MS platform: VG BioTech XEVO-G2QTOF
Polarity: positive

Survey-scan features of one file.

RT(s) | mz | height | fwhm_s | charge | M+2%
456 | 158.002 | 1.5e2 | 8 | - | -
456 | 355.099 | 1.2e2 | 1 | - | -
457 | 148.060 | 1.8e2 | 4 | - | -
457 | 91.506 | 1.4e2 | 3 | - | -
457 | 197.154 | 1.3e2 | 3 | - | -
457 | 113.014 | 1.8e2 | 3 | - | -
457 | 90.501 | 1.5e2 | 2 | - | -
457 | 109.521 | 1.2e2 | 3 | - | -
457 | 142.119 | 2.0e2 | 3 | - | -
457 | 213.185 | 1.1e2 | 3 | - | -
457 | 141.985 | 1.0e2 | 3 | - | -
458 | 130.968 | 2.0e2 | 3 | - | -
458 | 171.147 | 1.0e2 | 6 | - | -
459 | 113.019 | 2.2e2 | 2 | - | -
459 | 112.519 | 2.1e2 | 9 | - | -
459 | 182.984 | 1.2e2 | 5 | - | -
459 | 131.532 | 1.1e2 | 7 | - | -
459 | 110.020 | 3.3e2 | 7 | - | -
459 | 156.991 | 1.7e2 | 3 | - | -
459 | 295.226 | 1.5e2 | 2 | - | -
459 | 169.979 | 1.2e2 | 3 | - | -
460 | 186.961 | 1.2e2 | 2 | - | -
460 | 199.165 | 1.2e2 | 4 | - | -
460 | 197.150 | 1.2e2 | 4 | - | -
460 | 142.123 | 2.5e2 | 4 | - | -
460 | 102.033 | 2.4e2 | 3 | - | -
460 | 163.035 | 2.4e2 | 4 | - | -
460 | 111.518 | 2.0e2 | 4 | - | -
460 | 186.983 | 1.4e2 | 2 | - | -
461 | 223.992 | 1.2e2 | 2 | - | -
461 | 381.071 | 1.1e2 | 1 | - | -
461 | 90.508 | 2.0e2 | 6 | - | -
461 | 186.956 | 1.8e2 | 3 | - | -
461 | 269.208 | 1.4e2 | 6 | - | -
462 | 327.085 | 1.5e2 | 7 | - | -
462 | 1023.363 | 2.2e2 | 4 | - | -
462 | 651.130 | 2.1e2 | 3 | - | -
462 | 186.980 | 2.0e2 | 3 | - | -
462 | 523.217 | 1.4e2 | 3 | - | -
462 | 297.246 | 1.2e2 | 2 | - | -
463 | 1059.336 | 3.5e2 | 5 | - | -
463 | 308.109 | 2.4e2 | 4 | - | -
463 | 346.103 | 1.9e2 | 4 | - | -
463 | 514.200 | 3.5e2 | 4 | - | -
463 | 556.259 | 2.0e2 | 7 | - | -
463 | 1060.358 | 2.0e2 | 3 | - | -
463 | 224.166 | 1.8e2 | 4 | - | -
463 | 512.140 | 1.5e2 | 4 | - | -
463 | 608.134 | 1.4e2 | 2 | - | -
463 | 1039.401 | 1.2e2 | 5 | - | -
464 | 529.218 | 3.1e2 | 4 | - | -
464 | 324.087 | 2.5e2 | 4 | - | -
464 | 346.598 | 1.5e2 | 5 | - | -
464 | 652.141 | 1.4e2 | 3 | - | -
464 | 324.585 | 1.3e2 | 5 | - | -
465 | 608.154 | 1.2e2 | 5 | - | -
465 | 149.930 | 1.0e2 | 9 | - | -
466 | 186.984 | 1.2e2 | 5 | - | -
466 | 308.113 | 2.2e2 | 3 | - | -
466 | 110.023 | 1.9e2 | 4 | - | -
468 | 113.017 | 2.1e2 | 5 | - | -
468 | 128.950 | 1.6e2 | 4 | - | -
468 | 190.960 | 1.3e2 | 4 | - | -
468 | 148.064 | 1.3e2 | 3 | - | -
468 | 355.103 | 1.3e2 | 10 | - | -
468 | 465.220 | 1.3e2 | 2 | - | -
468 | 182.982 | 1.1e2 | 2 | - | -
468 | 528.290 | 1.0e2 | 3 | - | -
469 | 213.183 | 1.4e2 | 9 | - | -
469 | 171.147 | 1.2e2 | 3 | - | -
469 | 449.111 | 1.2e2 | 3 | - | -
469 | 131.531 | 1.1e2 | 2 | - | -
469 | 128.107 | 1.0e2 | 4 | - | -
470 | 91.505 | 1.5e2 | 5 | - | -
470 | 142.119 | 2.7e2 | 2 | - | -
470 | 251.201 | 1.8e2 | 1 | - | -
470 | 169.977 | 1.6e2 | 3 | - | -
470 | 148.059 | 1.5e2 | 2 | - | -
470 | 112.515 | 1.2e2 | 2 | - | -
470 | 182.988 | 1.1e2 | 2 | - | -
470 | 223.987 | 1.6e2 | 3 | - | -
470 | 186.977 | 1.4e2 | 4 | - | -
470 | 153.130 | 1.1e2 | 4 | - | -
470 | 158.963 | 3.4e2 | 1 | - | -
470 | 130.967 | 1.8e2 | 2 | - | -
471 | 195.992 | 1.8e2 | 12 | - | -
471 | 140.996 | 1.5e2 | 6 | - | -
471 | 149.931 | 1.4e2 | 2 | - | -
471 | 153.125 | 1.8e2 | 2 | - | -
471 | 251.196 | 1.2e2 | 1 | - | -
471 | 130.962 | 1.0e2 | 3 | - | -
472 | 113.016 | 2.9e2 | 2 | - | -
472 | 449.102 | 1.5e2 | 3 | - | -
472 | 157.999 | 1.4e2 | 3 | - | -
472 | 171.149 | 1.2e2 | 3 | - | -
472 | 91.505 | 1.2e2 | 1 | - | -
472 | 269.213 | 2.4e2 | 10 | - | -
472 | 188.956 | 1.3e2 | 4 | - | -
472 | 181.160 | 1.2e2 | 1 | - | -
473 | 281.247 | 2.3e2 | 3 | - | -
